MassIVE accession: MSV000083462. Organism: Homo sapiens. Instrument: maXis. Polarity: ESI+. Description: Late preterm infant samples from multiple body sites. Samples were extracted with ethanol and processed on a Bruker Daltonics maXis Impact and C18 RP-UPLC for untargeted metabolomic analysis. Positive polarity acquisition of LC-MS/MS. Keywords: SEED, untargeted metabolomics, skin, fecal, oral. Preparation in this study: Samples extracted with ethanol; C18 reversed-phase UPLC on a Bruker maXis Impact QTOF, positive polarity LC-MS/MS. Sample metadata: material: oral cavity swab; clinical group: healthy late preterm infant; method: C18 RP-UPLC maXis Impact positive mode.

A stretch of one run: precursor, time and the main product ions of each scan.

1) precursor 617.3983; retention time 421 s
mz_array = np.array([85.106, 89.064, 102.072, 121.070, 124.086, 133.091, 144.083, 146.100, 147.086, 149.102, 155.105, 163.118, 165.097, 166.098, 177.120, 188.111, 221.148, 247.216, 248.219, 291.242, 292.247, 363.192, 407.221, 451.247, 495.277, 540.027, 614.386, 614.887, 615.388, 615.894, 617.394])
intensity_array = np.array([2, 6, 2, 6, 2, 12, 3, 1, 2, 2, 1, 1, 2, 2, 5, 1, 2, 8, 2, 4, 1, 1, 3, 3, 2, 1, 19, 14, 8, 2, 100])

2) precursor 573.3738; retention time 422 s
mz_array = np.array([85.105, 87.048, 89.064, 102.072, 121.070, 124.086, 133.092, 134.096, 135.086, 144.083, 147.086, 149.102, 163.119, 165.098, 166.098, 177.120, 210.127, 247.216, 248.220, 291.243, 337.118, 363.193, 365.150, 407.220, 451.248, 495.275, 548.343, 570.357, 570.859, 571.361, 571.861, 573.366])
intensity_array = np.array([2, 1, 7, 1, 7, 2, 9, 1, 1, 2, 3, 1, 1, 3, 1, 4, 1, 7, 1, 3, 2, 1, 2, 3, 3, 2, 1, 23, 15, 7, 2, 100])

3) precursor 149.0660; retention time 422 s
mz_array = np.array([77.043, 95.053, 105.039, 106.042, 107.045, 149.066])
intensity_array = np.array([12, 29, 100, 8, 3, 20])

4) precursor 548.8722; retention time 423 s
mz_array = np.array([85.105, 89.064, 102.072, 105.038, 121.070, 124.085, 131.076, 133.091, 135.086, 144.084, 147.086, 149.066, 149.102, 163.082, 165.098, 166.097, 177.120, 221.146, 247.216, 248.218, 291.243, 337.118, 363.194, 407.220, 451.248, 495.278, 546.389])
intensity_array = np.array([16, 72, 13, 12, 66, 19, 14, 100, 18, 27, 29, 37, 19, 22, 20, 16, 46, 13, 68, 13, 37, 46, 13, 37, 31, 22, 18])

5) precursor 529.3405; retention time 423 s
mz_array = np.array([71.090, 73.034, 85.105, 89.064, 102.071, 121.070, 124.085, 133.091, 135.086, 144.083, 147.086, 149.104, 165.096, 166.097, 177.120, 247.216, 248.218, 251.090, 277.106, 291.243, 363.191, 407.220, 451.247, 495.276, 525.307, 526.330, 526.831, 527.333, 527.835, 529.339])
intensity_array = np.array([1, 2, 1, 8, 1, 9, 2, 10, 2, 3, 4, 2, 2, 1, 5, 7, 2, 1, 2, 3, 2, 3, 4, 3, 1, 24, 15, 7, 2, 100])

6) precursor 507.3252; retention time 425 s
mz_array = np.array([85.104, 89.063, 121.070, 122.070, 133.092, 144.086, 147.085, 149.066, 149.101, 163.120, 165.097, 166.095, 177.119, 247.215, 251.087, 277.112, 285.073, 291.244, 407.224, 408.222, 451.251, 482.304, 495.273, 504.316, 504.817, 505.316, 505.820, 507.328])
intensity_array = np.array([3, 9, 12, 2, 14, 2, 5, 4, 3, 2, 3, 2, 7, 8, 4, 3, 2, 5, 4, 2, 5, 2, 3, 29, 23, 18, 3, 100])

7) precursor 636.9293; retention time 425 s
mz_array = np.array([71.089, 85.105, 89.064, 102.071, 117.095, 121.070, 124.087, 133.092, 134.095, 135.087, 144.083, 147.087, 149.103, 155.107, 165.098, 166.098, 175.105, 177.120, 188.109, 209.125, 210.127, 221.145, 247.216, 248.219, 291.244, 292.249, 337.116, 338.120, 363.193, 407.221, 451.248, 495.275, 496.280, 539.306, 633.440, 634.450])
intensity_array = np.array([10, 8, 59, 10, 8, 37, 16, 100, 8, 12, 24, 22, 25, 7, 22, 23, 9, 46, 8, 10, 7, 10, 59, 15, 56, 9, 28, 18, 10, 14, 16, 16, 7, 7, 29, 19])

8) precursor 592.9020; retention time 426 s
mz_array = np.array([85.105, 87.048, 89.064, 102.071, 121.070, 124.086, 131.076, 133.091, 135.087, 144.083, 147.087, 149.066, 149.102, 163.119, 165.098, 166.099, 177.121, 209.126, 221.147, 247.216, 248.217, 273.232, 291.245, 292.248, 363.191, 407.221, 451.249, 495.278, 567.327, 573.422, 589.412, 590.421])
intensity_array = np.array([13, 7, 61, 13, 42, 11, 7, 100, 16, 24, 13, 9, 14, 8, 19, 11, 41, 9, 10, 51, 7, 7, 42, 11, 9, 17, 15, 13, 7, 8, 28, 22])

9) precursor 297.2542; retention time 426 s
mz_array = np.array([69.074, 79.059, 81.074, 83.054, 83.090, 91.059, 93.074, 94.076, 95.089, 97.069, 97.104, 105.039, 107.089, 109.107, 111.086, 119.092, 121.106, 123.123, 135.086, 135.121, 136.126, 149.065, 149.138, 153.134, 160.999, 161.140, 163.153, 169.166, 179.009, 183.146, 197.021, 198.024, 215.031, 233.233, 251.246, 279.243])
intensity_array = np.array([10, 10, 30, 8, 18, 9, 16, 9, 39, 13, 8, 13, 18, 15, 11, 7, 18, 6, 9, 27, 6, 17, 6, 61, 10, 7, 8, 30, 14, 100, 28, 9, 33, 6, 20, 7])

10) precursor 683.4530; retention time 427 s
mz_array = np.array([87.049, 89.064, 121.071, 133.091, 144.083, 147.086, 149.104, 165.100, 166.098, 177.120, 188.113, 221.150, 247.217, 248.221, 261.232, 291.243, 337.119, 338.122, 341.279, 365.151, 366.155, 367.155, 407.218, 451.246, 680.427, 680.511, 680.930, 681.438, 683.459])
intensity_array = np.array([1, 2, 1, 3, 1, 1, 1, 1, 1, 2, 1, 1, 1, 1, 1, 1, 3, 2, 1, 5, 6, 1, 1, 1, 2, 1, 1, 1, 100])

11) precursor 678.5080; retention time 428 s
mz_array = np.array([89.065, 121.071, 133.092, 147.088, 165.099, 177.120, 209.126, 221.149, 247.217, 248.221, 291.245, 292.249, 335.273, 337.120, 338.122, 365.153, 366.156, 661.482, 662.490, 678.505])
intensity_array = np.array([16, 7, 31, 6, 9, 13, 3, 4, 23, 3, 27, 5, 4, 50, 9, 100, 18, 8, 3, 11])

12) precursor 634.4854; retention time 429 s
mz_array = np.array([85.106, 87.049, 89.065, 121.072, 124.088, 133.094, 134.097, 135.088, 144.085, 147.089, 149.105, 163.122, 165.100, 166.101, 175.106, 177.121, 193.134, 209.129, 221.151, 233.091, 247.219, 248.223, 261.237, 273.236, 291.248, 292.251, 305.268, 335.274, 337.121, 407.229, 451.251, 491.313, 495.286, 617.460, 618.459, 631.430])
intensity_array = np.array([12, 11, 57, 32, 8, 100, 7, 10, 12, 24, 10, 9, 31, 12, 9, 55, 9, 8, 8, 10, 85, 19, 9, 7, 76, 12, 6, 14, 21, 9, 11, 13, 8, 29, 7, 7])

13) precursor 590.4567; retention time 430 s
mz_array = np.array([85.106, 87.048, 89.065, 121.071, 122.075, 131.077, 133.094, 134.096, 135.090, 147.089, 149.106, 163.122, 165.100, 166.102, 175.109, 177.122, 178.125, 191.117, 209.130, 211.143, 221.153, 247.220, 248.224, 251.094, 261.235, 273.235, 277.110, 291.248, 292.249, 305.266, 335.276, 407.218, 447.283, 448.285, 573.433, 574.429])
intensity_array = np.array([10, 11, 57, 43, 5, 6, 100, 5, 5, 15, 8, 9, 36, 9, 6, 55, 5, 5, 20, 5, 11, 94, 15, 8, 12, 10, 5, 84, 14, 5, 9, 5, 18, 6, 32, 9])

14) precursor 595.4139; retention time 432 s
mz_array = np.array([85.106, 87.048, 89.065, 102.073, 105.040, 117.096, 121.071, 131.078, 133.093, 134.099, 135.090, 144.088, 149.068, 149.104, 163.085, 164.088, 166.101, 177.123, 188.113, 193.097, 221.150, 247.220, 261.232, 291.252, 385.202, 407.081, 407.226, 451.259, 495.287, 571.374, 592.381, 592.435, 592.886, 593.396, 595.413])
intensity_array = np.array([1, 1, 4, 1, 3, 1, 2, 1, 9, 1, 2, 1, 12, 1, 11, 1, 1, 7, 1, 1, 2, 2, 2, 1, 1, 1, 1, 1, 1, 1, 3, 2, 2, 3, 100])

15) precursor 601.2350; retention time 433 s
mz_array = np.array([85.107, 89.065, 105.038, 121.071, 133.094, 134.096, 144.085, 149.068, 163.084, 164.088, 165.100, 166.100, 177.122, 221.151, 233.091, 234.095, 261.125, 261.234, 262.129, 305.265, 365.156, 366.158, 381.115, 382.120, 383.120, 407.079, 421.154, 451.251, 479.194, 480.195, 481.199, 598.422, 599.389, 601.235])
intensity_array = np.array([1, 2, 1, 2, 7, 1, 1, 1, 1, 1, 1, 1, 3, 1, 18, 3, 3, 2, 1, 1, 6, 1, 22, 5, 1, 2, 1, 1, 11, 3, 1, 1, 4, 100])

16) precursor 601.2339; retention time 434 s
mz_array = np.array([85.106, 89.065, 105.040, 121.071, 133.093, 134.096, 144.084, 147.087, 149.067, 163.085, 177.121, 221.148, 233.091, 234.094, 261.122, 261.236, 305.263, 365.155, 366.157, 381.114, 382.118, 383.117, 389.072, 407.078, 407.227, 409.084, 415.274, 421.148, 428.293, 451.253, 479.192, 480.197, 481.197, 495.276, 599.386, 601.234])
intensity_array = np.array([1, 6, 1, 2, 8, 1, 1, 1, 1, 1, 3, 1, 16, 1, 3, 2, 1, 6, 1, 18, 3, 1, 1, 3, 1, 1, 2, 1, 1, 1, 15, 4, 1, 1, 4, 100])

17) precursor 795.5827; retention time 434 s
mz_array = np.array([89.065, 133.094, 177.122, 792.635, 793.517, 793.566, 795.584])
intensity_array = np.array([1, 1, 1, 1, 1, 1, 100])

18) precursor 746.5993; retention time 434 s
mz_array = np.array([71.090, 85.107, 87.050, 89.065, 99.123, 111.123, 113.138, 117.097, 125.140, 127.155, 131.078, 133.093, 134.097, 161.124, 175.103, 177.122, 178.125, 183.220, 221.149, 227.248, 265.179, 271.277, 309.205, 315.307, 547.359, 729.574, 730.576, 746.599])
intensity_array = np.array([3, 10, 5, 46, 5, 3, 6, 9, 4, 5, 5, 100, 5, 4, 5, 56, 6, 7, 16, 4, 7, 5, 4, 13, 8, 22, 9, 59])

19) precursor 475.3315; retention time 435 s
mz_array = np.array([89.065, 133.094, 251.089, 449.193, 472.321, 472.823, 473.369, 475.331])
intensity_array = np.array([8, 6, 3, 3, 27, 17, 100, 68])

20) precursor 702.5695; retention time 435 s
mz_array = np.array([71.090, 85.107, 87.048, 89.065, 99.123, 111.122, 113.138, 117.097, 125.140, 127.154, 131.077, 133.093, 134.096, 175.106, 177.121, 178.124, 183.220, 221.149, 227.249, 265.179, 271.276, 315.304, 365.154, 407.080, 503.330, 685.542, 686.548, 687.556, 702.571])
intensity_array = np.array([4, 9, 5, 47, 5, 3, 7, 7, 4, 8, 4, 100, 6, 5, 50, 4, 6, 11, 6, 5, 8, 7, 7, 4, 7, 27, 10, 4, 44])

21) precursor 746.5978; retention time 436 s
mz_array = np.array([71.090, 85.106, 87.050, 89.065, 99.122, 111.123, 113.139, 117.096, 125.139, 127.156, 131.079, 133.093, 134.096, 161.123, 175.104, 177.121, 178.125, 183.221, 221.149, 227.247, 265.176, 271.275, 283.187, 309.208, 315.305, 547.357, 729.571, 730.572, 731.579, 746.599])
intensity_array = np.array([4, 12, 6, 44, 8, 3, 6, 6, 4, 6, 5, 100, 9, 5, 4, 60, 5, 4, 16, 8, 9, 7, 3, 7, 9, 10, 24, 13, 3, 63])

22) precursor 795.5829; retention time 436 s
mz_array = np.array([89.065, 133.092, 792.632, 793.510, 793.564, 795.582])
intensity_array = np.array([1, 1, 1, 1, 1, 100])

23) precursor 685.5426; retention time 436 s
mz_array = np.array([71.088, 85.105, 87.048, 89.064, 99.121, 111.124, 113.139, 117.097, 127.155, 131.075, 133.093, 134.096, 144.083, 166.102, 177.121, 221.149, 271.277, 315.309, 503.334, 619.474, 651.407, 682.423, 682.469, 683.463, 683.951, 685.533])
intensity_array = np.array([4, 12, 4, 54, 5, 4, 10, 8, 4, 3, 100, 4, 4, 3, 43, 13, 5, 4, 4, 4, 6, 4, 5, 46, 12, 6])

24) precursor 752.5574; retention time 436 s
mz_array = np.array([749.489, 752.557])
intensity_array = np.array([1, 100])

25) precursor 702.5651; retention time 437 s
mz_array = np.array([71.089, 85.106, 87.048, 89.064, 99.120, 111.121, 113.137, 117.096, 127.154, 131.076, 133.092, 134.096, 161.125, 175.104, 177.120, 178.124, 183.219, 221.148, 227.248, 265.175, 271.278, 309.204, 315.305, 327.213, 353.235, 365.151, 389.062, 407.076, 503.328, 685.537, 686.544, 687.543, 702.567])
intensity_array = np.array([5, 14, 5, 61, 5, 6, 10, 7, 8, 3, 100, 6, 5, 4, 60, 4, 6, 14, 5, 6, 5, 4, 8, 4, 3, 6, 3, 5, 8, 32, 10, 3, 48])

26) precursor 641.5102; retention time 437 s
mz_array = np.array([71.089, 85.105, 87.049, 89.064, 90.066, 99.121, 111.121, 113.137, 117.097, 121.071, 127.153, 131.076, 133.092, 134.094, 144.084, 175.107, 177.120, 178.121, 183.219, 221.146, 227.250, 261.236, 315.305, 459.299, 592.405, 597.487, 607.372, 638.434, 639.431, 639.915])
intensity_array = np.array([5, 13, 5, 56, 6, 5, 4, 4, 9, 4, 5, 5, 100, 8, 3, 4, 47, 3, 4, 7, 3, 6, 6, 5, 4, 3, 5, 4, 42, 11])

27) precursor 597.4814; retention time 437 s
mz_array = np.array([71.089, 85.105, 86.109, 87.047, 89.064, 99.121, 107.074, 111.123, 113.137, 117.097, 121.070, 127.154, 131.079, 133.092, 134.095, 144.084, 149.066, 163.080, 175.105, 177.121, 178.123, 221.149, 261.232, 285.080, 315.303, 327.215, 362.248, 371.245, 381.109, 407.074, 409.067, 415.268, 563.352, 594.388, 595.404, 595.887])
intensity_array = np.array([7, 17, 3, 5, 66, 4, 4, 5, 5, 6, 4, 3, 4, 100, 6, 6, 6, 5, 4, 43, 4, 10, 4, 3, 4, 4, 4, 4, 6, 16, 3, 6, 4, 3, 54, 8])

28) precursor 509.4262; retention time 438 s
mz_array = np.array([71.090, 83.089, 85.106, 86.108, 87.048, 89.064, 90.066, 99.122, 111.120, 113.138, 117.098, 127.155, 133.092, 134.095, 163.082, 177.121, 274.193, 283.192, 289.177, 296.207, 327.222, 333.211, 334.206, 340.236, 340.736, 377.229, 460.325, 465.401, 475.293, 507.350])
intensity_array = np.array([11, 6, 20, 5, 5, 74, 4, 9, 5, 7, 5, 5, 75, 6, 4, 34, 3, 5, 7, 7, 6, 5, 3, 7, 3, 4, 6, 6, 7, 100])

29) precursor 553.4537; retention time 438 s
mz_array = np.array([71.089, 73.071, 85.105, 89.064, 90.065, 99.121, 111.122, 117.099, 121.070, 127.153, 133.092, 134.095, 144.082, 149.065, 177.120, 178.125, 221.151, 227.247, 233.081, 251.089, 271.275, 283.187, 318.219, 327.216, 333.203, 340.236, 371.246, 384.260, 527.836, 551.378, 551.853])
intensity_array = np.array([12, 3, 15, 71, 4, 4, 4, 3, 3, 5, 100, 7, 5, 3, 34, 5, 7, 3, 5, 4, 3, 3, 5, 4, 4, 3, 6, 4, 4, 55, 4])

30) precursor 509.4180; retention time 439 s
mz_array = np.array([69.073, 71.088, 83.089, 85.104, 86.106, 87.048, 89.063, 90.068, 99.117, 105.039, 111.122, 117.094, 133.090, 134.093, 144.081, 177.117, 178.122, 183.217, 195.125, 207.056, 212.961, 221.148, 239.157, 274.192, 283.181, 289.170, 296.203, 296.706, 327.208, 333.198, 340.231, 375.210, 475.290, 476.286, 507.343, 507.810])
intensity_array = np.array([6, 11, 4, 21, 4, 7, 100, 6, 8, 3, 4, 4, 91, 8, 4, 44, 5, 4, 5, 3, 3, 7, 4, 4, 5, 9, 4, 4, 11, 5, 4, 6, 5, 3, 95, 3])

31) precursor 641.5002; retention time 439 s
mz_array = np.array([71.089, 85.105, 87.048, 89.063, 90.067, 111.121, 113.135, 117.094, 125.136, 127.153, 131.075, 133.090, 134.094, 149.065, 169.202, 175.102, 177.118, 183.216, 221.144, 227.241, 239.155, 265.173, 271.269, 315.298, 362.240, 459.296, 607.368, 627.489, 639.417, 639.889])
intensity_array = np.array([6, 16, 7, 57, 3, 4, 8, 7, 3, 5, 4, 100, 7, 3, 4, 4, 46, 4, 13, 3, 4, 4, 3, 6, 4, 6, 5, 5, 19, 4])

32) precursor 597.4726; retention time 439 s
mz_array = np.array([71.089, 85.104, 87.047, 89.063, 90.067, 99.120, 111.120, 113.136, 117.093, 127.151, 131.074, 133.090, 134.093, 169.203, 175.101, 177.117, 221.145, 227.239, 239.159, 271.272, 340.228, 362.745, 384.255, 407.069, 415.262, 563.337, 583.463, 595.395, 595.875])
intensity_array = np.array([6, 14, 4, 62, 5, 4, 8, 6, 3, 4, 5, 100, 8, 3, 4, 48, 9, 3, 6, 4, 3, 3, 4, 12, 9, 3, 3, 22, 3])

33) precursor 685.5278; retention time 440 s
mz_array = np.array([71.088, 85.103, 87.047, 89.063, 99.120, 111.121, 113.137, 117.095, 125.136, 127.150, 131.074, 133.090, 134.093, 141.168, 161.124, 175.103, 177.117, 183.216, 221.146, 227.242, 265.172, 271.276, 283.178, 315.297, 371.235, 619.457, 636.431, 641.501, 651.396, 652.398, 682.414, 683.444, 683.929, 685.535])
intensity_array = np.array([11, 17, 7, 63, 5, 5, 9, 13, 3, 6, 6, 100, 8, 3, 5, 7, 53, 6, 7, 7, 4, 4, 5, 4, 4, 4, 4, 3, 11, 4, 8, 20, 5, 3])

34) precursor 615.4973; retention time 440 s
mz_array = np.array([71.088, 85.104, 87.047, 89.062, 99.119, 111.119, 113.135, 117.094, 127.151, 133.089, 134.092, 177.116, 178.120, 183.214, 221.142, 227.240, 239.152, 265.169, 271.269, 315.296, 327.207, 371.235, 415.260, 416.264, 597.467, 598.472, 615.497])
intensity_array = np.array([7, 12, 3, 51, 5, 6, 9, 4, 10, 100, 6, 55, 5, 7, 13, 7, 3, 3, 7, 8, 4, 5, 17, 3, 30, 9, 7])

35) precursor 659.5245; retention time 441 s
mz_array = np.array([71.088, 85.104, 87.047, 89.062, 99.120, 111.120, 113.135, 117.094, 125.135, 127.150, 131.074, 133.089, 134.092, 141.166, 175.102, 177.115, 178.120, 183.215, 221.142, 227.241, 265.170, 271.270, 283.181, 315.296, 327.207, 415.260, 459.286, 641.495, 642.498, 659.525])
intensity_array = np.array([5, 11, 3, 52, 5, 4, 8, 7, 3, 8, 4, 100, 7, 3, 3, 57, 5, 11, 16, 8, 5, 8, 3, 10, 3, 4, 12, 28, 11, 14])

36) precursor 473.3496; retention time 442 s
mz_array = np.array([89.062, 117.094, 133.089, 177.116, 251.086, 450.296, 471.334, 473.353])
intensity_array = np.array([2, 1, 3, 1, 1, 1, 1, 100])

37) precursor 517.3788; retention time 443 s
mz_array = np.array([89.062, 133.088, 177.118, 362.241, 449.166, 515.368, 517.380])
intensity_array = np.array([1, 2, 1, 1, 1, 1, 100])

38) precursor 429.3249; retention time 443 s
mz_array = np.array([89.061, 124.082, 133.089, 149.062, 196.091, 207.060, 233.073, 251.084, 274.183, 277.101, 321.129, 365.152, 406.265, 429.326])
intensity_array = np.array([1, 1, 2, 1, 1, 2, 1, 2, 1, 1, 1, 1, 1, 100])

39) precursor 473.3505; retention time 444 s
mz_array = np.array([87.046, 89.062, 117.093, 133.089, 149.063, 175.135, 177.114, 188.105, 207.056, 240.115, 251.087, 261.113, 277.101, 296.202, 318.212, 318.712, 333.190, 375.200, 450.290, 471.342, 473.353])
intensity_array = np.array([1, 3, 2, 3, 1, 1, 1, 1, 1, 1, 1, 1, 1, 1, 2, 1, 1, 1, 1, 1, 100])

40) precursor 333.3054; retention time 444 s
mz_array = np.array([71.086, 85.102, 89.062, 105.034, 133.089, 149.062, 150.068, 151.098, 197.014, 207.059, 215.025])
intensity_array = np.array([4, 11, 16, 32, 6, 100, 9, 10, 5, 6, 14])
